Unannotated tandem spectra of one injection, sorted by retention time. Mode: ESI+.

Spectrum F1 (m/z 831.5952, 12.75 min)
277.105; 0.071
295.116; 0.079
334.163; 0.058
335.170; 0.052
346.172; 0.052
374.159; 0.085
719.469; 0.068
828.557; 0.444
829.559; 0.273
831.591; 1.000

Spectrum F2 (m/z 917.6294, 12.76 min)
305.109; 0.132
311.114; 0.132
333.101; 0.125
351.107; 0.116
416.222; 0.101
749.523; 0.329
750.528; 0.108
914.594; 0.172
915.599; 0.210
917.624; 1.000

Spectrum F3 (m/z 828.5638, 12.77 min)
295.114; 0.141
311.261; 0.126
334.164; 0.138
374.160; 0.178
719.470; 0.227
720.480; 0.162
768.535; 0.252
770.552; 0.203
826.564; 0.099
828.560; 1.000

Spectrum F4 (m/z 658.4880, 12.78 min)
140.061; 0.073
145.099; 0.085
354.191; 0.073
358.222; 0.127
372.233; 0.171
390.246; 1.000
391.251; 0.320
404.223; 0.135
655.476; 0.083
656.469; 0.136

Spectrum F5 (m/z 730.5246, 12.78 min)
233.079; 0.372
279.088; 0.750
297.098; 0.325
477.331; 0.295
616.390; 0.251
673.472; 0.275
727.524; 0.375
728.011; 0.491
728.500; 0.365
730.516; 1.000

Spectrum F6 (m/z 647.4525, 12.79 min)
211.065; 0.032
359.216; 0.033
372.235; 0.052
390.246; 0.165
423.199; 0.113
535.325; 0.253
536.328; 0.080
537.336; 0.034
591.383; 0.036
647.451; 1.000

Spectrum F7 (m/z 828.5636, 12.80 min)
334.166; 0.278
374.163; 0.196
658.420; 0.214
719.465; 0.360
720.472; 0.320
768.533; 0.420
770.561; 0.293
825.596; 0.190
826.580; 0.254
828.561; 1.000

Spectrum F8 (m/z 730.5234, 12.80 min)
233.078; 0.477
239.089; 0.363
279.087; 0.411
294.132; 0.260
297.092; 0.192
391.282; 0.395
474.264; 0.190
727.503; 0.287
728.490; 0.367
730.521; 1.000

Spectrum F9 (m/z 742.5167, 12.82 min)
251.088; 0.182
297.174; 0.217
299.200; 0.126
311.255; 0.162
396.242; 0.141
630.394; 0.141
738.514; 0.178
739.516; 0.166
740.519; 0.483
742.517; 1.000

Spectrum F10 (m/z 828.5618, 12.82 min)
295.118; 0.236
316.151; 0.202
334.165; 0.288
352.175; 0.195
658.428; 0.182
719.477; 0.365
720.470; 0.251
770.554; 0.639
826.586; 0.229
828.561; 1.000

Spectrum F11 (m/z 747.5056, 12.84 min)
205.086; 0.086
233.080; 0.067
251.090; 0.401
269.102; 0.082
575.356; 0.134
635.378; 0.114
687.482; 0.109
744.533; 0.171
745.538; 0.081
747.503; 1.000

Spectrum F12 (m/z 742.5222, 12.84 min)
205.086; 0.209
223.095; 0.130
251.093; 0.424
446.234; 0.152
575.356; 0.122
630.403; 0.135
632.411; 0.143
687.469; 0.137
740.524; 0.421
742.521; 1.000

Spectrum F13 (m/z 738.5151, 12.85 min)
251.091; 0.203
297.181; 0.427
396.251; 0.335
424.220; 0.295
446.231; 0.246
460.214; 1.000
630.393; 0.517
736.461; 0.209
736.600; 0.252
738.511; 0.979

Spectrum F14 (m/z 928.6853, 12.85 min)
259.092; 0.109
323.112; 0.305
380.172; 0.124
430.244; 0.127
501.315; 0.136
763.535; 0.105
814.535; 0.149
925.592; 0.140
926.671; 0.474
928.681; 1.000

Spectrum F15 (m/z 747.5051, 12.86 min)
205.086; 0.166
233.081; 0.092
251.092; 0.472
252.094; 0.107
269.101; 0.128
575.356; 0.113
687.480; 0.148
744.537; 0.114
745.545; 0.089
747.503; 1.000

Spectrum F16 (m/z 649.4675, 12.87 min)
213.076; 0.141
358.226; 0.079
390.246; 0.346
391.251; 0.227
392.243; 0.084
535.326; 0.114
537.337; 0.088
589.446; 0.083
647.448; 0.525
649.465; 1.000

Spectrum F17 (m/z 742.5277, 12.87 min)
205.085; 0.199
251.093; 0.605
269.101; 0.288
575.358; 0.296
630.402; 0.144
632.415; 0.152
687.480; 0.221
739.520; 0.141
740.525; 0.180
742.521; 1.000

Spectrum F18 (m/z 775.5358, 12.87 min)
428.224; 0.078
492.313; 0.086
663.406; 0.251
711.579; 0.090
771.586; 0.073
772.562; 0.082
773.508; 0.084
773.591; 0.532
773.665; 0.075
775.533; 1.000

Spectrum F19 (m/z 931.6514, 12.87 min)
259.096; 0.107
305.103; 0.245
306.106; 0.098
323.118; 0.407
362.165; 0.116
431.243; 0.102
928.610; 0.319
928.679; 0.536
929.685; 0.399
931.651; 1.000

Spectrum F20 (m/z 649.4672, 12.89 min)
213.074; 0.253
358.219; 0.137
372.237; 0.178
390.246; 1.000
391.249; 0.444
392.247; 0.192
535.326; 0.174
589.444; 0.127
647.448; 0.484
649.464; 0.718

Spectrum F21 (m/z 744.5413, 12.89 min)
205.087; 0.232
223.098; 0.163
233.081; 0.310
251.091; 1.000
269.102; 0.676
575.354; 0.200
684.513; 0.183
687.480; 0.465
742.519; 0.389
744.536; 0.769

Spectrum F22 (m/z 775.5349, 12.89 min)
494.282; 0.068
495.297; 0.076
521.301; 0.080
552.281; 0.076
663.404; 0.124
665.409; 0.072
712.593; 0.058
772.537; 0.061
773.586; 0.406
775.536; 1.000

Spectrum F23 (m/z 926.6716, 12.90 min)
323.108; 0.344
344.188; 0.181
372.181; 0.188
390.190; 0.211
868.596; 0.338
869.625; 0.195
922.013; 0.474
923.006; 0.403
924.655; 0.175
926.673; 1.000

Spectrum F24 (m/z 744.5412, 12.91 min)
205.086; 0.214
233.081; 0.370
251.091; 0.906
252.094; 0.156
269.102; 1.000
575.357; 0.278
684.515; 0.167
687.480; 0.447
742.524; 0.278
744.537; 0.918

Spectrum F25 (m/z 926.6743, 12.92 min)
323.114; 0.346
372.178; 0.331
390.191; 0.456
416.223; 0.303
868.595; 0.377
868.663; 0.340
869.600; 0.252
922.007; 0.465
923.014; 0.491
926.666; 1.000

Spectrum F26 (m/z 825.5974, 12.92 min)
219.068; 0.289
233.078; 0.194
288.161; 0.268
317.234; 0.303
477.318; 0.336
567.349; 0.192
719.473; 0.251
823.530; 0.180
823.599; 0.201
825.594; 1.000

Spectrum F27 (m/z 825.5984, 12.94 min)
235.098; 0.320
263.094; 0.416
279.093; 0.368
307.079; 0.338
381.161; 0.507
478.317; 0.338
480.240; 0.331
486.358; 0.342
823.533; 0.349
825.595; 1.000

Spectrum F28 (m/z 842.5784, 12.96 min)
202.122; 0.085
282.148; 0.078
318.173; 0.170
328.148; 0.081
346.165; 0.149
364.176; 0.069
366.142; 0.093
722.529; 0.114
782.551; 0.130
842.576; 1.000

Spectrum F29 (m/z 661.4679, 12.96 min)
225.076; 0.091
390.245; 0.270
391.246; 0.102
406.242; 0.078
437.213; 0.092
549.341; 0.281
550.339; 0.108
658.496; 0.085
659.473; 0.099
661.463; 1.000

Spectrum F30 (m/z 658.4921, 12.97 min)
179.072; 0.356
207.065; 0.389
225.074; 0.511
372.240; 0.469
390.244; 1.000
404.223; 0.354
549.341; 0.834
550.343; 0.458
656.491; 0.600
658.497; 0.265

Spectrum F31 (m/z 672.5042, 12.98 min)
136.038; 0.082
222.095; 0.066
358.223; 0.151
359.226; 0.060
372.234; 0.162
390.247; 1.000
391.252; 0.186
392.247; 0.072
670.483; 0.072
672.504; 0.150

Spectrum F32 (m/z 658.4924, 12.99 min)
179.071; 0.246
207.066; 0.310
225.076; 1.000
377.194; 0.239
404.224; 0.231
437.213; 0.254
489.317; 0.213
549.341; 0.681
656.484; 0.337
658.500; 0.342

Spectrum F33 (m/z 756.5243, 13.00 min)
118.122; 0.090
202.121; 0.911
203.121; 0.098
300.158; 0.121
461.219; 0.088
478.223; 0.154
479.226; 0.143
753.545; 0.162
754.570; 0.145
756.524; 1.000

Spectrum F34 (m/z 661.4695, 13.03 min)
179.071; 0.056
207.065; 0.099
225.077; 0.230
226.080; 0.043
377.194; 0.066
489.318; 0.122
549.340; 0.081
601.444; 0.093
658.500; 0.047
661.467; 1.000

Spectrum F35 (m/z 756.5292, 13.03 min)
202.121; 0.230
203.129; 0.090
300.160; 0.085
320.148; 0.179
478.221; 0.149
479.220; 0.127
584.399; 0.075
585.402; 0.066
696.522; 0.070
756.528; 1.000

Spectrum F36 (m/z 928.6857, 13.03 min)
259.095; 0.363
287.092; 0.160
305.099; 0.624
323.112; 0.563
324.114; 0.156
868.658; 0.161
871.633; 0.188
872.635; 0.201
926.665; 0.355
928.682; 1.000

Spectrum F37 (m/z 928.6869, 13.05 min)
261.111; 0.116
277.113; 0.160
305.101; 0.354
323.112; 0.551
759.494; 0.218
869.655; 0.119
871.634; 0.199
872.629; 0.124
926.666; 0.304
928.684; 1.000

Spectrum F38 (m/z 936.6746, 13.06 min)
259.090; 0.150
305.098; 0.154
324.122; 0.159
380.257; 0.119
381.257; 0.124
430.240; 1.000
431.246; 0.189
932.647; 0.646
933.655; 0.446
936.670; 0.577

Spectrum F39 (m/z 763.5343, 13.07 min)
265.106; 0.136
372.230; 0.102
380.210; 0.110
391.255; 0.110
509.308; 0.251
538.348; 0.160
650.475; 0.106
759.591; 0.244
761.525; 0.280
763.533; 1.000

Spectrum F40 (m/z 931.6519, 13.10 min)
277.108; 0.070
305.101; 0.171
323.113; 0.289
324.116; 0.081
430.241; 0.080
871.626; 0.137
872.632; 0.119
928.683; 0.352
929.685; 0.220
931.646; 1.000

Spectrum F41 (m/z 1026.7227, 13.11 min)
118.118; 0.068
193.095; 0.063
344.196; 0.073
364.390; 0.067
400.176; 0.073
418.182; 0.129
419.185; 0.072
966.711; 0.080
967.699; 0.076
1026.719; 1.000

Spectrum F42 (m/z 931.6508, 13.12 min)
259.097; 0.093
305.103; 0.191
323.115; 0.442
324.117; 0.085
430.239; 0.109
871.625; 0.121
872.626; 0.095
928.680; 0.280
929.690; 0.188
931.650; 1.000

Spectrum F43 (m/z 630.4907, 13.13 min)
147.113; 0.324
261.169; 0.369
343.206; 0.369
372.230; 0.614
373.234; 1.000
374.241; 0.415
546.436; 0.329
598.471; 0.738
599.461; 0.557
630.484; 0.483

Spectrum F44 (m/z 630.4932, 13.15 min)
227.181; 0.270
256.259; 0.335
372.233; 0.495
373.240; 0.270
374.249; 0.696
516.442; 0.293
598.466; 0.974
627.447; 0.342
628.466; 0.384
630.497; 1.000

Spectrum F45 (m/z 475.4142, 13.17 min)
152.050; 0.026
184.003; 0.029
199.061; 0.026
313.094; 0.041
472.256; 0.030
473.346; 0.049
473.403; 0.077
475.411; 1.000

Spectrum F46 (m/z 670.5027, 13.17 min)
316.119; 0.071
372.234; 0.201
390.245; 0.655
391.247; 0.124
446.251; 0.175
558.376; 0.418
559.379; 0.149
629.370; 0.129
668.457; 0.077
670.501; 1.000

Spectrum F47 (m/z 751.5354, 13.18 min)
146.116; 0.307
246.150; 0.258
292.154; 0.271
320.152; 0.618
420.158; 0.233
644.403; 0.354
696.518; 0.341
748.521; 0.370
749.499; 0.447
751.531; 1.000

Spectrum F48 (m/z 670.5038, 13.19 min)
372.234; 0.089
390.247; 0.371
391.248; 0.091
418.271; 0.048
428.238; 0.047
446.254; 0.198
558.379; 0.302
559.374; 0.106
626.432; 0.044
670.502; 1.000

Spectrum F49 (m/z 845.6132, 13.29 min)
279.089; 0.237
591.258; 0.164
733.489; 0.120
734.507; 0.102
783.543; 0.075
785.599; 0.101
842.640; 0.144
843.588; 0.111
843.644; 0.076
845.611; 1.000

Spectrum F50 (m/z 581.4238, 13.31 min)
241.087; 0.091
280.189; 0.075
313.185; 0.094
315.172; 0.054
341.209; 0.142
473.985; 0.077
579.334; 0.058
579.490; 0.091
579.543; 0.152
581.421; 1.000

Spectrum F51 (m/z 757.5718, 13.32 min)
247.966; 0.078
299.061; 0.096
347.918; 0.068
371.102; 0.087
431.238; 0.099
432.235; 0.237
515.386; 0.210
645.453; 0.185
754.534; 0.110
757.568; 1.000

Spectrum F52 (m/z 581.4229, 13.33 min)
301.149; 0.030
307.154; 0.030
313.180; 0.059
315.181; 0.019
341.214; 0.092
342.209; 0.021
342.265; 0.020
579.505; 0.035
581.419; 1.000

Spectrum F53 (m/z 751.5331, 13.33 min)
469.275; 0.041
495.292; 0.129
496.299; 0.061
497.314; 0.117
498.313; 0.047
747.533; 0.061
747.583; 0.046
748.571; 0.057
749.524; 0.110
751.532; 1.000

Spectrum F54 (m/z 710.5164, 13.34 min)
122.057; 0.099
146.119; 0.067
269.188; 0.169
270.190; 0.096
432.213; 0.538
433.220; 0.129
434.216; 0.085
706.516; 0.134
707.534; 0.109
710.514; 1.000

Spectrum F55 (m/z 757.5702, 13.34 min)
223.057; 0.107
355.069; 0.103
359.028; 0.098
371.101; 0.098
432.239; 0.143
515.383; 0.193
575.430; 0.108
645.439; 0.187
753.536; 0.171
757.571; 1.000

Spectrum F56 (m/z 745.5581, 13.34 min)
311.255; 0.181
390.251; 0.131
409.184; 0.109
495.286; 0.096
521.304; 0.105
633.429; 0.406
634.432; 0.147
635.440; 0.120
742.570; 0.091
745.560; 1.000

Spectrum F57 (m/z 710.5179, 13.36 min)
122.059; 0.094
269.188; 0.352
271.186; 0.057
336.228; 0.089
367.248; 0.053
368.259; 0.071
432.219; 0.750
433.219; 0.137
434.216; 0.064
710.515; 1.000

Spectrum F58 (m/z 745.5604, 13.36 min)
311.258; 0.147
313.277; 0.149
390.245; 0.138
409.175; 0.072
497.302; 0.064
521.310; 0.071
550.492; 0.072
633.432; 0.237
743.542; 0.085
745.560; 1.000

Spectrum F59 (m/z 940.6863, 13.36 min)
300.161; 0.075
374.160; 0.319
375.165; 0.086
430.236; 0.098
431.244; 0.097
828.551; 0.165
881.677; 0.086
936.681; 0.074
938.738; 0.083
940.683; 1.000

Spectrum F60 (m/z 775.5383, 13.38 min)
107.080; 0.068
224.107; 0.062
267.085; 0.163
495.286; 0.082
605.405; 0.058
663.409; 0.242
664.413; 0.065
718.504; 0.069
773.592; 0.092
775.533; 1.000

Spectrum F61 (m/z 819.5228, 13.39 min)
495.293; 0.135
691.505; 0.103
751.533; 1.000
752.536; 0.238
753.546; 0.136
756.851; 0.074
816.554; 0.107
816.665; 0.110
817.551; 0.074
817.600; 0.103

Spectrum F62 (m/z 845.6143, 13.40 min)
279.087; 0.189
297.097; 0.069
673.463; 0.075
733.486; 0.117
734.488; 0.071
785.587; 0.112
786.595; 0.059
842.648; 0.114
843.647; 0.091
845.611; 1.000

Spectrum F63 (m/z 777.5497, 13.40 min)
221.080; 0.080
267.087; 0.235
285.093; 0.204
392.241; 0.087
551.281; 0.126
605.407; 0.080
663.410; 0.168
718.523; 0.094
775.533; 1.000
777.548; 0.921

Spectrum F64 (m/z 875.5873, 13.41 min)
259.096; 0.098
277.106; 0.175
305.105; 0.165
323.115; 0.295
362.164; 0.099
703.437; 0.099
815.567; 0.120
872.621; 0.721
873.623; 0.513
875.583; 1.000

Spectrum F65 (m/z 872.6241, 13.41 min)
231.100; 0.219
259.099; 0.164
305.099; 0.259
323.113; 0.812
704.451; 0.162
812.590; 0.204
816.586; 0.395
870.604; 0.382
870.684; 0.211
872.623; 1.000

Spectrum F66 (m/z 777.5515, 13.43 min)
249.074; 0.141
265.065; 0.094
267.087; 0.163
285.096; 0.070
663.408; 0.084
664.411; 0.142
665.424; 0.097
774.574; 0.067
775.539; 0.515
777.548; 1.000

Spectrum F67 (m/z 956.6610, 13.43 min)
349.128; 0.115
531.237; 0.172
559.233; 0.124
591.260; 1.000
592.264; 0.477
869.559; 0.404
870.557; 0.347
871.570; 0.206
898.633; 0.127
954.673; 0.121

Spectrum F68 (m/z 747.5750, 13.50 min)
390.246; 0.069
523.322; 0.080
633.434; 0.094
634.432; 0.084
635.450; 0.149
637.447; 0.074
744.519; 0.079
744.577; 0.084
745.557; 0.475
747.574; 1.000

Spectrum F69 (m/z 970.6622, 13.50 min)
146.116; 0.081
326.173; 0.091
372.182; 0.105
400.176; 0.097
418.181; 0.077
419.186; 0.047
451.170; 0.057
798.510; 0.075
910.651; 0.077
970.655; 1.000

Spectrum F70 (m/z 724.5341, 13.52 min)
122.058; 0.120
283.204; 0.396
284.207; 0.076
380.255; 0.042
382.271; 0.118
446.235; 0.620
447.237; 0.189
448.232; 0.056
721.546; 0.041
724.531; 1.000

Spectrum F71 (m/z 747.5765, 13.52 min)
372.241; 0.043
390.253; 0.059
523.323; 0.079
633.434; 0.066
634.443; 0.059
635.451; 0.203
636.457; 0.106
745.403; 0.045
745.554; 0.265
747.576; 1.000

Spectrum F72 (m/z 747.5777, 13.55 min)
390.247; 0.061
406.238; 0.041
424.258; 0.030
523.327; 0.032
633.426; 0.033
635.448; 0.178
636.452; 0.063
743.601; 0.041
745.559; 0.109
747.576; 1.000

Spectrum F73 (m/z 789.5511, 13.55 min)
279.086; 0.100
565.294; 0.068
617.408; 0.063
677.419; 0.192
677.500; 0.066
678.432; 0.113
729.527; 0.118
786.586; 0.233
787.596; 0.151
789.549; 1.000

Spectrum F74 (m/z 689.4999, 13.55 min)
207.103; 0.086
389.241; 0.079
391.243; 0.077
404.257; 0.074
465.244; 0.197
577.370; 0.291
578.375; 0.120
687.465; 0.107
687.522; 0.104
689.498; 1.000

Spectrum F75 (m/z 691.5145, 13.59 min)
390.252; 0.080
436.166; 0.085
577.376; 0.162
578.374; 0.078
579.387; 0.191
580.385; 0.103
635.454; 0.067
688.524; 0.075
689.499; 0.522
691.510; 1.000

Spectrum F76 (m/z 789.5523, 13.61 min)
279.086; 0.290
297.098; 0.137
505.276; 0.086
617.403; 0.130
677.420; 0.104
729.527; 0.147
730.532; 0.053
786.586; 0.099
787.591; 0.058
789.549; 1.000

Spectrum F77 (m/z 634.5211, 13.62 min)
117.069; 0.144
123.116; 0.138
294.280; 0.110
358.213; 0.116
380.297; 1.000
381.296; 0.278
398.307; 0.417
399.302; 0.134
631.535; 0.126
634.518; 0.740

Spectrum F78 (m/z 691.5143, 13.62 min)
245.081; 0.042
465.244; 0.047
467.282; 0.090
577.369; 0.040
579.388; 0.198
580.397; 0.060
604.752; 0.043
634.442; 0.046
689.503; 0.205
691.511; 1.000

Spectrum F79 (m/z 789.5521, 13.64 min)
235.098; 0.048
279.087; 0.308
297.098; 0.091
617.402; 0.089
677.423; 0.081
729.533; 0.146
730.530; 0.048
786.584; 0.098
787.591; 0.051
789.551; 1.000

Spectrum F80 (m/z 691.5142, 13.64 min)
129.990; 0.082
465.242; 0.090
467.257; 0.110
577.380; 0.118
578.374; 0.055
579.386; 0.169
580.375; 0.105
688.524; 0.061
689.495; 0.402
691.512; 1.000

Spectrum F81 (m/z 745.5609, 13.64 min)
390.246; 0.172
521.310; 0.199
523.325; 0.127
572.494; 0.122
633.433; 0.269
634.429; 0.139
635.452; 0.153
636.461; 0.161
637.486; 0.104
745.558; 1.000

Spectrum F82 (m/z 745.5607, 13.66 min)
521.312; 0.177
523.345; 0.076
633.432; 0.279
634.435; 0.090
635.444; 0.254
636.455; 0.178
743.530; 0.071
743.588; 0.069
743.642; 0.078
745.556; 1.000

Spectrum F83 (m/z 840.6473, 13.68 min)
233.082; 0.102
261.077; 0.229
279.087; 1.000
280.092; 0.124
297.099; 0.329
561.345; 0.135
673.464; 0.293
733.479; 0.224
785.588; 0.147
840.635; 0.147

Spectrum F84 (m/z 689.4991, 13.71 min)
136.037; 0.083
353.112; 0.109
390.252; 0.080
465.249; 0.190
467.261; 0.100
577.371; 0.323
578.369; 0.143
579.381; 0.160
686.431; 0.106
689.497; 1.000

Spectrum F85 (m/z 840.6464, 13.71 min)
207.101; 0.183
233.081; 0.324
251.091; 0.203
261.076; 0.382
279.086; 1.000
297.096; 0.517
409.225; 0.142
561.342; 0.155
733.484; 0.265
785.595; 0.368

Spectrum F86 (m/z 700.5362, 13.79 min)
213.117; 0.290
311.310; 0.226
349.117; 0.222
390.251; 0.480
445.296; 0.321
479.264; 0.561
591.388; 1.000
592.387; 0.249
697.498; 0.344
698.520; 0.348

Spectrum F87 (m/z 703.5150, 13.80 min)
390.247; 0.028
406.242; 0.028
461.248; 0.050
479.263; 0.145
591.390; 0.224
592.390; 0.094
700.532; 0.027
701.378; 0.024
701.533; 0.043
703.512; 1.000

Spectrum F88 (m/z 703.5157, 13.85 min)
367.138; 0.015
461.254; 0.018
479.261; 0.094
480.263; 0.021
591.385; 0.230
592.392; 0.064
593.393; 0.020
647.454; 0.010
701.536; 0.015
703.511; 1.000

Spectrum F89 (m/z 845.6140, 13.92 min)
189.087; 0.122
233.084; 0.095
279.087; 0.633
280.091; 0.169
297.098; 0.228
298.099; 0.194
673.455; 0.108
734.500; 0.103
843.704; 0.118
845.613; 1.000

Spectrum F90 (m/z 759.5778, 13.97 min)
128.126; 0.039
197.121; 0.041
325.198; 0.041
423.195; 0.042
495.263; 0.046
607.399; 0.040
647.449; 0.137
648.448; 0.088
663.458; 0.073
759.578; 1.000

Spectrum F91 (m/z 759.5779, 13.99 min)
94.062; 0.059
495.267; 0.070
517.309; 0.040
535.321; 0.087
552.325; 0.051
647.450; 0.213
648.450; 0.063
663.455; 0.137
664.453; 0.119
759.575; 1.000

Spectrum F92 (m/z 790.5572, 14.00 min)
122.096; 0.142
124.090; 0.109
128.107; 1.000
129.110; 0.143
130.159; 0.413
495.267; 0.155
663.451; 0.168
664.457; 0.217
685.434; 0.181
786.546; 0.102

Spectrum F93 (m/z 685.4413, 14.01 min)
390.245; 0.013
685.438; 1.000

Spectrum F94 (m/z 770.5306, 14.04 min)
93.070; 0.046
108.080; 1.000
109.080; 0.129
110.070; 0.045
113.113; 0.050
663.446; 0.102
685.439; 0.063
686.443; 0.067
725.371; 0.088
727.377; 0.053

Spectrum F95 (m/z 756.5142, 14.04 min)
94.065; 0.654
95.067; 0.195
423.201; 0.169
495.258; 0.169
535.323; 0.457
647.448; 1.000
648.452; 0.541
663.450; 0.162
685.433; 0.267
686.438; 0.188

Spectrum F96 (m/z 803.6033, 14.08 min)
136.114; 0.023
146.118; 1.000
147.121; 0.037
803.603; 0.141

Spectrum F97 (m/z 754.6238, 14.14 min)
163.075; 0.244
253.067; 0.334
271.088; 0.250
383.203; 0.378
384.210; 0.224
391.284; 0.221
423.201; 0.291
517.324; 0.305
535.318; 0.433
647.450; 1.000

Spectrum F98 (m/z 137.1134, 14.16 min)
106.065; 0.886
107.074; 0.732
108.079; 0.337
121.088; 1.000
137.114; 0.497

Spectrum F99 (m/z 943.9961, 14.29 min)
129.100; 0.041
251.047; 0.049
470.871; 0.039
857.379; 0.036
943.987; 1.000

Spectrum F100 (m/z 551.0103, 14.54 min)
115.960; 0.226
133.969; 0.101
470.984; 0.100
508.978; 0.225
526.991; 1.000
527.494; 0.162
527.996; 0.131
528.495; 0.101
536.994; 0.110
537.994; 0.080

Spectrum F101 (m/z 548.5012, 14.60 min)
115.959; 0.225
470.981; 0.152
509.982; 0.123
526.492; 0.111
526.989; 1.000
527.491; 0.328
527.992; 0.249
536.991; 0.098
537.499; 0.100
538.495; 0.172

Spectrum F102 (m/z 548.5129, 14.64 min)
115.960; 0.232
133.969; 0.091
508.980; 0.328
525.994; 0.126
526.991; 1.000
527.492; 0.585
527.989; 0.271
528.488; 0.127
537.499; 0.091
538.504; 0.294

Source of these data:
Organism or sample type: Cyanobacteria
Mass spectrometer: maXis
Study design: A crude extract library of field-collected marine cyanobacteria from Panama and the Red Sea, profiled by LC-MS/MS for natural product discovery. Each run is a different field collection, with no designed comparison between groups.
Preparation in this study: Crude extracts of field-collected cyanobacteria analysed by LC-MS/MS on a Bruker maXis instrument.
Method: maXis LC-MS/MS
Material: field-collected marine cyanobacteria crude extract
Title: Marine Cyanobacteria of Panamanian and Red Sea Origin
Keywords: cyanobacteria
Repository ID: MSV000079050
